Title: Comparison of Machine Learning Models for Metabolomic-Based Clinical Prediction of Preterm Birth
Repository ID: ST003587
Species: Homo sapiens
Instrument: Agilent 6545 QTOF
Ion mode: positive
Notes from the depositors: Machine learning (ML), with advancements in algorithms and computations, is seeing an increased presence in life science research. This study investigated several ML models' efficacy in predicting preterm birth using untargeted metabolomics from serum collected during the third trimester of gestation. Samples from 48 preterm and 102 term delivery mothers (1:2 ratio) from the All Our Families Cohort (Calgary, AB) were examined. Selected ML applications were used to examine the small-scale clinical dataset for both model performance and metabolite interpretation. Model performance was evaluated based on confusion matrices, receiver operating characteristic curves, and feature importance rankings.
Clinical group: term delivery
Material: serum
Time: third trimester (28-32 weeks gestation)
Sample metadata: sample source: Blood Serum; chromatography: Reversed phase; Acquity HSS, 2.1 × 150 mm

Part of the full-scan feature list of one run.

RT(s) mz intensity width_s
194 215.089 7.3e2 3
194 104.008 6.9e2 131
195 208.095 7.2e2 9
195 268.115 4.5e2 4
195 174.052 3.8e2 2
195 237.084 3.5e2 2
195 165.112 3.0e2 2
196 404.215 7.0e2 3
196 140.107 5.2e2 3
196 303.141 7.1e2 7
196 257.099 6.8e2 4
196 323.156 4.7e2 10
196 491.655 4.5e2 4
196 201.073 4.1e2 6
196 100.998 3.3e2 21
196 220.146 4.2e2 3
197 142.976 7.6e2 142
197 244.129 3.2e2 2
197 89.008 3.1e2 3
197 214.917 4.2e2 24
197 241.104 4.1e2 4
197 250.105 2.8e2 2
198 185.114 5.9e2 3
198 191.092 8.6e2 3
199 209.078 5.9e2 5
199 220.934 2.6e2 4
199 199.058 6.7e2 7
199 181.084 1.0e3 6
199 97.968 4.1e2 28
199 107.966 3.9e2 14
199 194.118 3.3e2 3
200 195.113 4.4e2 2
200 114.967 3.0e2 2
200 183.063 1.1e3 4
200 225.073 5.0e2 14
200 254.138 4.0e2 16
200 63.003 4.0e2 16
201 182.078 7.8e2 4
201 88.952 2.8e2 11
201 243.083 1.2e3 6
201 173.018 3.4e2 2
201 131.001 3.0e2 3
201 367.149 1.3e3 6
201 167.997 5.1e2 2
201 145.086 3.7e2 2
201 542.292 3.2e2 2
202 275.086 9.4e2 3
202 267.131 9.1e2 3
202 247.049 8.2e2 3
202 432.209 3.0e2 5
203 485.357 1.2e3 4
203 163.034 7.1e2 4
203 171.099 4.2e2 2
203 367.182 4.1e2 7
203 184.097 3.6e2 2
203 91.006 4.7e2 11
203 215.088 4.6e2 2
203 260.149 3.2e2 3
204 194.118 3.1e2 2
204 321.142 4.6e2 3
204 178.084 9.3e2 7
204 239.148 7.7e2 3
205 293.147 1.1e3 5
205 187.089 6.2e2 3
205 139.052 3.8e2 4
205 87.028 6.0e2 3
205 219.054 8.4e2 3
205 107.541 5.9e2 3
205 73.065 5.1e2 3
205 223.144 3.1e2 2
206 173.018 5.9e2 3
206 180.063 3.8e2 2
206 167.001 4.5e2 2
206 104.517 2.9e2 2
206 201.109 4.4e2 4
207 117.102 4.2e2 3
207 119.960 3.3e2 3
207 178.122 2.5e2 4
207 200.128 5.3e2 4
207 111.044 4.6e2 2
207 441.331 8.1e2 4
208 275.109 1.1e3 5
208 257.099 1.0e3 6
208 379.183 4.3e2 2
208 239.141 4.3e2 2
208 478.251 4.1e2 3
208 160.076 3.2e2 3
208 249.060 7.6e2 4
208 215.089 4.4e2 3
208 390.199 4.4e2 13
208 63.003 4.1e2 10
208 89.008 3.9e2 7
208 142.539 3.5e2 3
208 542.294 3.4e2 2
208 171.063 2.9e2 3
208 170.060 1.3e3 3
209 209.079 1.0e3 4
209 130.065 9.3e2 4
209 143.072 7.3e2 3
209 142.065 3.5e2 2
209 373.191 2.7e2 3
209 156.966 2.4e2 2
209 229.104 1.0e3 4
209 301.125 7.9e2 4
209 289.049 5.8e2 3
209 394.232 5.7e2 8
209 89.940 3.1e2 3
210 238.107 2.9e2 3
210 305.155 1.1e3 3
210 111.968 4.0e2 26
210 321.151 2.7e2 2
210 269.098 4.1e2 3
210 289.125 2.7e2 1
211 240.122 1.2e3 3
211 185.114 9.1e2 3
211 262.106 3.3e2 1
212 236.128 1.2e3 3
212 193.084 9.6e2 5
212 445.241 5.3e2 4
212 189.123 3.5e2 3
212 233.063 6.5e2 3
212 237.159 6.4e2 4
212 281.112 3.5e2 4
213 217.099 5.9e2 5
213 100.112 3.8e2 12
213 397.305 3.7e2 2
213 231.170 6.3e2 3
213 197.128 3.0e2 4
214 506.245 4.7e2 8
214 167.068 7.4e2 5
214 131.036 5.5e2 3
214 261.064 3.7e2 2
214 238.107 3.5e2 3
214 432.209 6.4e2 6
214 226.016 5.7e2 3
214 187.096 4.8e2 3
214 150.044 4.6e2 2
214 187.028 4.2e2 3
214 129.958 2.6e2 3
214 153.052 1.2e3 3
214 126.039 4.2e2 3
214 106.027 3.8e2 2
214 96.521 3.7e2 3
214 193.046 3.4e2 3
214 289.125 2.7e2 1
215 113.060 1.0e3 3
215 542.293 5.8e2 3
215 263.137 4.7e2 4
215 213.110 4.3e2 4
215 119.960 3.0e2 5
215 126.091 1.1e3 4
215 319.162 7.1e2 8
215 168.100 4.1e2 4
215 89.940 3.5e2 6
215 545.292 3.3e2 4
215 410.228 4.9e2 6
215 103.590 4.5e2 3
215 543.281 2.6e2 2
216 221.078 1.2e3 8
216 209.129 6.5e2 3
216 243.120 5.1e2 3
216 199.058 5.0e2 7
216 252.159 4.2e2 3
216 122.095 3.7e2 6
216 225.074 3.5e2 2
216 245.099 9.7e2 4
216 154.084 8.6e2 3
216 184.169 6.7e2 4
216 418.225 4.5e2 11
216 275.137 3.9e2 7
216 211.058 3.9e2 2
217 132.102 6.1e2 6
217 180.100 3.9e2 6
217 100.999 2.8e2 2
217 239.089 9.2e2 3
217 158.118 7.1e2 4
217 217.104 2.8e2 7
217 182.084 7.1e2 3
217 259.151 4.3e2 3
218 478.251 6.4e2 6
218 101.949 1.0e3 102
218 144.081 4.2e2 5
218 189.123 3.9e2 2
218 197.080 3.3e2 3
218 130.007 2.6e2 2
219 215.089 8.7e2 3
219 467.176 3.5e2 2
220 413.215 6.0e2 5
220 171.099 5.6e2 3
220 88.952 3.3e2 8
220 185.104 3.0e2 2
221 234.110 5.4e2 4
221 213.072 4.8e2 7
221 131.002 2.8e2 3
221 303.141 7.2e2 4
221 272.186 3.2e2 3
221 255.170 8.0e2 3
221 172.097 3.2e2 2
222 344.158 5.9e2 3
223 161.063 3.8e2 3
223 300.201 3.7e2 3
223 110.535 8.3e2 3
223 102.032 4.9e2 2
223 131.002 3.6e2 5
224 130.030 7.5e2 3
224 335.157 5.4e2 4
224 543.277 3.6e2 3
224 242.033 3.2e2 1
224 417.217 2.9e2 6
224 88.952 2.7e2 1
224 200.164 1.2e3 3
224 169.086 5.8e2 5
224 90.022 5.0e2 2
224 187.096 3.7e2 7
224 243.054 3.5e2 2
224 151.076 5.9e2 2
224 142.544 4.9e2 2
225 249.070 5.5e2 3
225 653.361 4.9e2 3
225 89.940 3.1e2 12
225 225.073 3.9e2 3
225 252.134 3.7e2 2
226 166.085 2.9e2 2
226 107.966 4.4e2 97
226 319.135 1.1e3 4
226 330.178 5.9e2 3
227 233.126 1.2e3 3
227 245.099 6.3e2 3
227 190.084 1.0e3 3
227 180.100 3.6e2 5
227 185.078 6.3e2 5
227 214.918 3.8e2 33
227 97.968 3.8e2 6
227 100.998 2.8e2 6
227 448.239 2.8e2 2
228 133.538 6.1e2 5
228 388.183 4.8e2 5
228 226.112 3.5e2 9
228 430.230 1.3e3 14
228 546.296 3.1e2 2
228 77.998 2.4e2 2
228 125.107 6.0e2 4
228 168.100 3.5e2 2
228 119.960 3.4e2 19
229 221.078 9.3e2 4
229 144.102 9.0e2 3
229 267.120 4.4e2 6
229 193.083 3.2e2 2
229 178.084 1.2e3 3
229 229.104 7.3e2 5
229 158.154 6.5e2 4
230 102.091 7.7e2 3
230 197.128 4.8e2 2
230 174.058 3.4e2 3
230 243.120 1.0e3 4
230 545.293 9.1e2 11
230 240.121 5.9e2 3
230 182.035 4.4e2 1
231 246.170 1.3e3 4
231 197.078 1.1e3 5
231 483.256 6.5e2 17
231 361.172 2.9e2 2
231 528.285 1.2e3 12
231 134.118 3.0e2 13
232 225.073 5.4e2 5
232 110.008 3.8e2 5
232 543.278 3.2e2 3
232 159.963 2.3e2 3
233 299.146 5.1e2 5
233 505.301 4.8e2 11
233 215.089 3.9e2 3
233 180.100 3.8e2 4
233 281.134 2.4e2 2
233 195.099 5.9e2 4
233 943.988 3.3e2 21
234 242.175 9.7e2 4
234 253.155 8.5e2 3
234 193.047 6.4e2 3
234 224.164 4.5e2 3
234 138.091 4.5e2 3
234 250.083 4.1e2 6
234 529.292 3.1e2 7
234 240.159 3.7e2 2
235 289.151 2.8e2 2
235 233.126 6.6e2 5
235 330.178 4.5e2 2
235 197.128 7.0e2 3
236 144.102 1.2e3 3
236 374.204 1.0e3 3
236 208.095 8.3e2 3
236 88.039 4.3e2 3
236 125.060 7.6e2 3
236 125.107 5.8e2 4
236 478.250 5.7e2 7
236 194.117 4.5e2 6
236 521.296 3.2e2 2
236 338.193 4.0e2 2
236 213.073 3.5e2 3
237 239.126 1.1e3 3
237 289.125 9.9e2 4
237 344.227 6.9e2 3
237 303.131 2.7e2 1
237 178.084 4.8e2 4
237 131.002 2.8e2 5
237 122.056 1.1e3 11
237 176.068 4.4e2 3
238 404.215 9.4e2 8
238 192.063 8.9e2 3
238 202.048 6.3e2 3
238 207.074 5.8e2 3
238 256.115 4.3e2 2
238 97.968 4.3e2 12
238 182.115 3.3e2 2
238 263.074 4.6e2 3
239 291.168 1.2e3 4
239 499.251 4.1e2 3
239 183.100 3.6e2 7
239 110.008 3.6e2 8
239 515.282 1.1e3 7
239 589.319 6.6e2 8
239 183.063 5.1e2 3
240 137.534 5.8e2 3
240 154.050 5.6e2 4
240 176.032 4.5e2 2
240 271.115 3.5e2 2
240 654.346 3.2e2 3
240 626.350 3.0e2 3
240 656.361 1.1e3 9
240 151.073 9.1e2 3
240 279.040 3.5e2 2
240 144.081 6.7e2 4
240 386.203 6.3e2 11
240 559.308 4.1e2 7
240 88.952 3.4e2 12
241 363.162 7.9e2 4
241 657.363 3.9e2 10
241 179.068 3.6e2 4
241 390.248 5.7e2 5
242 943.988 3.3e2 2
242 700.387 5.3e2 19
242 192.100 3.5e2 4
242 196.058 4.6e2 3
242 253.105 3.6e2 3
243 255.120 5.3e2 8
243 180.100 4.8e2 8
243 119.960 3.3e2 4
243 167.068 4.5e2 3
243 218.970 4.4e2 5
244 213.073 3.9e2 3
244 616.369 3.9e2 6
244 281.135 3.4e2 2
244 284.185 3.2e2 2
244 129.959 2.7e2 2
244 185.079 1.3e3 3
244 293.185 8.9e2 3
244 100.112 3.4e2 6
244 313.161 2.8e2 8
245 275.080 5.3e2 5
245 115.040 5.1e2 5
245 225.073 4.6e2 7
245 524.283 3.6e2 7
245 91.006 4.6e2 51
246 243.120 9.9e2 3
246 594.324 5.1e2 15
246 97.008 4.4e2 9
246 640.358 3.9e2 10
246 229.104 3.6e2 6
246 654.346 3.1e2 4
246 541.298 1.3e3 19
246 63.003 3.7e2 17
247 259.115 9.2e2 7
247 134.118 3.9e2 3
247 255.084 5.6e2 3
247 289.125 4.7e2 2
247 441.246 3.5e2 4
247 211.143 3.2e2 3
248 289.152 3.5e2 3
248 199.094 3.4e2 3
248 119.960 3.8e2 7
248 193.143 3.6e2 2
248 227.125 2.6e2 3
248 202.084 5.7e2 3
248 277.175 4.0e2 4
249 344.194 1.1e3 9
249 186.068 4.1e2 2
249 225.110 3.3e2 5
249 271.115 4.9e2 7
249 141.091 4.5e2 3
249 201.109 4.3e2 3
249 627.353 2.5e2 2
250 241.104 9.9e2 5
250 449.243 3.6e2 7
250 221.129 3.7e2 2
250 509.272 3.5e2 3
250 263.138 3.5e2 2
250 66.004 3.2e2 8
250 245.186 1.1e3 3
250 195.098 9.3e2 6
250 253.105 5.2e2 13
250 193.997 3.5e2 11
